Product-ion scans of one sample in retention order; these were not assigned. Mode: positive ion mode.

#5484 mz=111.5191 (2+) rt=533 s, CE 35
88.503 100 | 116.962 61 | 100.011 35 | 42.034 22 | 97.508 20 | 134.972 13 | 75.935 13 | 111.519 4 | 157.988 4 | 58.932 3 | 93.946 3

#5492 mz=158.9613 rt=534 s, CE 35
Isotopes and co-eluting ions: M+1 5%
76.933 100 | 117.959 43 | 94.943 28 | 55.934 21 | 59.930 16 | 72.937 11 | 75.935 9 | 46.029 7 | 75.026 5 | 57.070 5 | 72.080 5 | 72.044 4 | 41.038 4 | 91.054 4 | 90.947 4 | 43.018 4 | 114.971 4 | 129.069 3

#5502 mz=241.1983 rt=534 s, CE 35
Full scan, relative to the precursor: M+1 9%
75.026 100 | 93.036 74 | 116.052 7 | 241.197 4 | 115.057 3 | 43.018 3

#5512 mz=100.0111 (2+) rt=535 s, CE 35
55.054 100 | 178.291 98 | 43.018 97 | 58.028 58 | 58.065 42 | 72.080 39 | 44.013 38 | 72.044 37 | 56.049 37 | 55.018 29 | 42.034 27 | 44.049 26 | 83.085 26 | 82.065 24 | 70.065 22 | 44.021 21 | 50.725 21 | 77.042 21

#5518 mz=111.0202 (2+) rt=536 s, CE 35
88.503 100 | 100.011 73 | 116.962 65 | 97.508 37 | 134.972 35 | 42.034 31 | 75.935 14 | 157.988 12 | 93.946 5 | 79.498 4 | 58.932 4 | 115.964 4

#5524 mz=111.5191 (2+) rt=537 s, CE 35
88.503 100 | 116.962 72 | 100.011 68 | 97.508 39 | 134.972 38 | 42.034 31 | 111.519 22 | 75.935 15 | 157.988 14 | 93.946 5 | 58.932 4 | 100.513 4 | 89.005 3

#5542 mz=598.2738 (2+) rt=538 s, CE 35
598.273 100 | 297.123 18 | 311.139 17 | 312.142 14 | 298.126 14 | 299.138 2 | 524.236 1 | 538.253 1 | 580.263 1 | 300.142 1 | 178.288 1 | 285.123 1 | 313.154 1 | 279.113 1 | 452.216 1 | 570.279 1 | 552.260 1 | 253.134 1

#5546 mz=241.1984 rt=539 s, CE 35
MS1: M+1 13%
75.026 100 | 93.036 75 | 116.052 8 | 241.198 3

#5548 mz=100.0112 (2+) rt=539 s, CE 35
55.054 100 | 178.292 96 | 43.018 91 | 58.028 62 | 178.282 61 | 72.044 56 | 44.013 55 | 58.065 46 | 42.034 42 | 72.081 41 | 83.085 35 | 44.049 27 | 77.042 25 | 56.049 25 | 68.994 24 | 55.018 22 | 82.065 22 | 50.726 21

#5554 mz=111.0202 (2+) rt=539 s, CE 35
88.503 100 | 100.011 77 | 116.962 75 | 97.508 42 | 134.972 36 | 42.034 35 | 157.988 14 | 75.935 13 | 93.946 5 | 97.009 5 | 58.932 4 | 115.964 4 | 178.289 3

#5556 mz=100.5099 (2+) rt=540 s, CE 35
60.044 100 | 43.018 58 | 59.060 20 | 55.054 9 | 42.034 7 | 178.288 5 | 58.028 4 | 44.013 4 | 55.018 3 | 72.081 3

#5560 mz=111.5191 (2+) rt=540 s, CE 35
88.503 100 | 100.011 74 | 116.962 70 | 134.972 38 | 97.508 35 | 42.034 31 | 111.519 21 | 75.935 14 | 157.988 14 | 100.513 4 | 93.946 4 | 58.932 4 | 89.005 4

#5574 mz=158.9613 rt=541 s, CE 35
76.933 100 | 117.959 37 | 94.943 31 | 55.934 15 | 59.930 14 | 75.935 10 | 72.937 9 | 75.026 5 | 46.029 4 | 43.018 4 | 41.038 4 | 72.044 4 | 129.069 4 | 93.036 3 | 102.091 3

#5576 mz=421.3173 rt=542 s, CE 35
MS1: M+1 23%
377.262 100 | 57.070 14 | 303.189 11 | 376.259 9 | 293.205 7 | 294.189 6 | 209.128 6 | 210.131 6 | 302.186 4 | 292.202 3

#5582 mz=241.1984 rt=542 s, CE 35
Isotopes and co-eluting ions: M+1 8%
75.026 100 | 93.036 75 | 116.052 8 | 115.057 4 | 241.198 4

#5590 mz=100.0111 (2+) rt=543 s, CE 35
55.054 100 | 178.286 94 | 43.018 86 | 44.013 39 | 72.044 35 | 58.065 32 | 42.034 30 | 44.049 28 | 72.081 26 | 58.029 26 | 56.049 24 | 83.012 20 | 83.085 20 | 55.018 17 | 82.065 16 | 50.725 15 | 44.021 14 | 50.726 13

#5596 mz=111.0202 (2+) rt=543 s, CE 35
88.503 100 | 100.011 71 | 116.962 70 | 97.508 40 | 134.972 39 | 42.034 33 | 157.988 15 | 75.935 13 | 93.946 5 | 115.964 4 | 58.932 4 | 97.009 3 | 79.498 3

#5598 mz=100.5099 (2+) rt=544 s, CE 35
60.044 100 | 43.018 66 | 59.060 22 | 42.034 10 | 55.054 9 | 178.291 9 | 58.028 4 | 44.013 3

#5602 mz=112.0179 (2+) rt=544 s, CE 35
88.503 100 | 116.962 73 | 100.011 71 | 134.972 39 | 97.508 39 | 42.034 31 | 75.935 16 | 157.988 14 | 100.513 6 | 93.946 5 | 89.005 5 | 58.932 5

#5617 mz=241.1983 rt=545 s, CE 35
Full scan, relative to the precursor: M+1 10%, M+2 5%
75.026 100 | 93.036 71 | 116.052 7 | 241.198 5 | 115.057 3 | 59.031 3

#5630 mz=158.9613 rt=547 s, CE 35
76.933 100 | 117.959 37 | 94.943 29 | 59.930 14 | 55.934 12 | 75.935 9 | 72.937 5 | 72.044 4 | 93.946 3 | 46.029 3 | 72.081 3 | 57.070 3

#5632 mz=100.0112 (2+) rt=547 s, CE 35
55.054 100 | 43.018 88 | 58.028 55 | 72.044 49 | 55.018 46 | 44.013 40 | 72.081 34 | 56.049 32 | 77.041 26 | 42.034 24 | 58.065 23 | 178.289 23 | 82.065 22 | 44.049 21 | 83.013 18 | 57.070 17 | 41.038 17 | 83.085 16

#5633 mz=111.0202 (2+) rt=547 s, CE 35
88.503 100 | 116.962 61 | 100.011 36 | 42.034 24 | 97.508 22 | 134.972 14 | 75.935 12 | 157.988 4 | 58.932 3 | 93.946 3

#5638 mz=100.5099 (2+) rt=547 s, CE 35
60.044 100 | 43.018 54 | 59.060 24 | 42.034 11 | 55.054 9 | 44.013 4 | 72.044 3

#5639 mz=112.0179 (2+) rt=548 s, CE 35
88.503 100 | 116.962 62 | 100.011 38 | 42.034 26 | 97.508 19 | 134.972 14 | 75.935 13 | 89.005 5 | 157.988 5 | 58.932 4 | 93.946 4

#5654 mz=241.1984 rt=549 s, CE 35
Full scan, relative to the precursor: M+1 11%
75.026 100 | 93.036 72 | 116.052 8 | 115.057 5 | 59.031 3

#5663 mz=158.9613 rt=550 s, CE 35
76.933 100 | 117.959 35 | 94.943 29 | 55.934 14 | 59.930 12 | 75.935 7 | 72.937 5 | 75.026 4 | 72.080 4 | 93.946 4 | 72.044 3

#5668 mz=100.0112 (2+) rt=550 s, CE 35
55.054 100 | 43.018 88 | 58.029 48 | 72.044 40 | 44.013 39 | 72.081 38 | 58.065 31 | 178.287 26 | 68.994 23 | 69.033 22 | 77.041 21 | 44.049 21 | 83.085 20 | 56.049 20 | 42.034 19 | 55.018 19 | 75.026 17 | 82.065 15

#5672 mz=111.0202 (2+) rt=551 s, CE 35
88.503 100 | 116.962 61 | 100.011 38 | 42.034 26 | 97.508 21 | 134.972 15 | 75.935 13 | 157.988 5 | 89.005 4

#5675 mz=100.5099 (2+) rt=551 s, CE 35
60.044 100 | 43.018 56 | 59.060 24 | 55.054 12 | 42.034 10 | 178.290 4 | 72.044 4 | 44.013 3 | 58.029 3 | 55.018 3

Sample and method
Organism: Homo sapiens
Acquired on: Thermo Orbitrap Fusion Lumos Tribrid
Run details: time: day 28 after CAR T infusion; treatment: CD19 CAR T cell therapy; clinical group: leukemia, long-term responder to CD19 CAR T therapy; method: reversed-phase positive; material: bone marrow serum; sample source: Bone marrow serum
Project: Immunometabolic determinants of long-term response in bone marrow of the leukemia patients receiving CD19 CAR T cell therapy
